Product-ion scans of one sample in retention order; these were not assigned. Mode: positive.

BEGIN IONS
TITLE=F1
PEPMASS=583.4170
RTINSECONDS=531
117.0900 110
233.1801 160
283.2563 86
291.2161 72
311.2923 90
535.5197 108
558.0153 107
580.4188 73
581.4371 191
583.4173 999
END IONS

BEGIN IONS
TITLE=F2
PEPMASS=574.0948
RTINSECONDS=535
81.0317 237
117.0910 999
146.1119 219
175.1320 629
176.1361 213
186.1251 694
215.1476 367
233.1765 651
244.1771 244
291.2077 234
END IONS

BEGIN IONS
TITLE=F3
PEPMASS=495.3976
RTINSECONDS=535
89.0621 103
98.9842 999
163.1447 80
171.1338 80
267.1781 91
268.1750 137
285.2045 91
435.3546 171
436.3602 140
492.5543 148
END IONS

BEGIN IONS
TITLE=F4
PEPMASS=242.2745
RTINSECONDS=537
85.0992 999
198.2176 266
223.1628 300
END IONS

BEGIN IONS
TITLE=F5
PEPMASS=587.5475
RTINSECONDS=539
87.0427 127
135.1011 99
154.1207 239
157.1160 113
227.1998 127
245.9425 96
558.0136 102
585.4730 248
586.0449 231
587.5486 999
END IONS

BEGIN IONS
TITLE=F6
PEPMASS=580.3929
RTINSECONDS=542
81.0259 204
117.0897 237
186.1228 221
255.2317 185
281.2870 175
282.2827 178
302.2001 201
324.2862 208
467.3096 156
580.3931 999
END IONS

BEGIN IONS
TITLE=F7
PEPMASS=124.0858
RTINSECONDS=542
84.0455 51
124.0871 999
END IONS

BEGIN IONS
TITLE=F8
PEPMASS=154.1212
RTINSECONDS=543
96.0792 55
154.1211 999
END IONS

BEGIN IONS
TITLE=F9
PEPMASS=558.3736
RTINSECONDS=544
87.0445 657
124.0846 999
171.1439 708
227.2058 759
290.8232 455
335.1353 455
363.2323 443
504.3283 645
555.3985 582
555.4417 405
END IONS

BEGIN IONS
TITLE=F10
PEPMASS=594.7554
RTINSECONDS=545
87.0406 267
99.0806 218
115.0749 230
117.0900 999
175.1303 470
186.1254 741
215.1477 227
233.1755 424
310.3112 240
311.2928 298
END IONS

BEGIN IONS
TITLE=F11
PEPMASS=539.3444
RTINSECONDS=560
87.0459 227
219.2160 108
233.1756 96
267.0044 102
282.2769 999
299.3110 105
300.3048 131
537.2927 105
537.4280 99
537.5397 271
END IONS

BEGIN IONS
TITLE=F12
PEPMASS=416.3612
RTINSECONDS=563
102.9987 86
132.0884 89
150.0661 173
151.0739 639
152.0770 282
177.0941 86
178.0935 207
205.1244 121
206.1211 86
416.3656 999
END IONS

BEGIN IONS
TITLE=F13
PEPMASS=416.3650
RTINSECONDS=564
119.0825 67
122.0734 85
123.0784 67
150.0649 114
151.0746 921
152.0818 234
165.0927 48
191.1029 145
205.1244 114
416.3658 999
END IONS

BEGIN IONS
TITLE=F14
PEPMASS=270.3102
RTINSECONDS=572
253.1393 999
END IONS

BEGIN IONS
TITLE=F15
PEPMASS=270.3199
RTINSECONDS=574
85.0987 807
157.1007 730
225.1240 999
233.1936 961
252.1964 730
268.2996 845
END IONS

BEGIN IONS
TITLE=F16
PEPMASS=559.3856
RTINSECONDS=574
81.0316 85
124.0863 274
207.1202 80
233.1705 88
247.2367 77
403.2708 88
556.3245 82
557.3602 289
557.4564 94
559.3863 999
END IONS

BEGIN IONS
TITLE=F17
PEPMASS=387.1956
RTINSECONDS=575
84.0838 64
109.0636 61
226.0425 58
283.0999 94
341.1994 178
371.2267 104
383.2641 61
385.1974 58
385.2557 302
387.1985 999
END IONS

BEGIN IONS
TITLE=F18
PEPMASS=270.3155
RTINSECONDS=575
227.2502 52
270.3175 999
END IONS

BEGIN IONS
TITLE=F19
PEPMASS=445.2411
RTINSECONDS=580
98.0629 57
98.9821 60
138.0568 73
240.1705 57
341.1921 57
354.2468 80
378.0467 76
399.2442 62
443.3363 186
445.2389 999
END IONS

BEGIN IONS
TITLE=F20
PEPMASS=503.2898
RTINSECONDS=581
124.1269 620
161.0431 413
201.1701 310
250.1185 327
256.2635 344
335.9315 344
389.2404 293
457.2674 999
461.2951 431
END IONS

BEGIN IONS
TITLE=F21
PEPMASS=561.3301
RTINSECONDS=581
118.0920 114
124.0851 143
227.2005 174
282.2843 135
327.3283 122
515.3160 207
558.3732 110
559.3797 577
559.5181 137
561.3225 999
END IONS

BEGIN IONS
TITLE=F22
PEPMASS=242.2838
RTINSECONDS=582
85.1011 141
127.1461 60
183.1370 50
242.2863 999
END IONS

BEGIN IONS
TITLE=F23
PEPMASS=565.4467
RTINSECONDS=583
247.2417 125
265.2511 186
266.2472 63
283.2772 71
310.3102 209
311.2944 639
312.2899 101
327.3354 116
562.3316 83
565.4470 999
END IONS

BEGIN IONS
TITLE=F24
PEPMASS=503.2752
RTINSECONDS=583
163.1501 82
192.0998 63
399.1948 68
424.3767 63
441.3754 55
457.2806 88
458.2813 140
501.2930 60
501.3415 99
503.2801 999
END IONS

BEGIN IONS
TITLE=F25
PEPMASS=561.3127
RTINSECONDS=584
117.0781 62
227.1965 77
282.2797 254
299.3072 121
309.3113 55
310.3101 181
412.2816 80
515.3271 95
520.3914 55
559.3798 999
END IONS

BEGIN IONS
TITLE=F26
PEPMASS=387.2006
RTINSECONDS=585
133.0712 109
135.1035 82
255.1304 94
283.1552 61
311.2877 58
329.1433 54
385.2644 354
387.1992 999
END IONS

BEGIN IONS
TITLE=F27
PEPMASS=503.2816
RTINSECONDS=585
261.0305 70
283.1527 89
386.2584 70
399.2390 113
457.2681 170
499.5365 78
501.2551 95
501.3244 113
501.3761 105
503.2825 999
END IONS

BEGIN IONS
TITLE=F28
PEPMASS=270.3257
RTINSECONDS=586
85.1020 899
99.1196 599
114.1328 799
124.0849 999
197.1382 932
251.1591 699
252.1618 732
254.2486 732
END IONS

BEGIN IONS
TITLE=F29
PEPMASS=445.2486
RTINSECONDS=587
83.0853 87
218.9230 60
235.8344 62
341.1896 112
399.2350 212
400.2321 50
443.2003 42
443.3288 312
445.2421 999
END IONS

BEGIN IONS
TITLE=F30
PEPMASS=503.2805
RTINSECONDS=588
109.0755 51
184.8877 64
187.1493 58
388.2466 73
457.2780 71
458.2732 148
496.7876 75
498.3165 96
501.3711 141
503.2821 999
END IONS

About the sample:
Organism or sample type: Homo sapiens
Mass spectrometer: maXis
Preparation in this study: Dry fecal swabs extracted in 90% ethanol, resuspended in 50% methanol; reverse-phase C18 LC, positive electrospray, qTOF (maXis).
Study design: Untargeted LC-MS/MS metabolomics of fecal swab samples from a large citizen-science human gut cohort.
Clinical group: healthy
Material: feces
Extract: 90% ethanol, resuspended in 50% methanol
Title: AmericanGut3K dataset
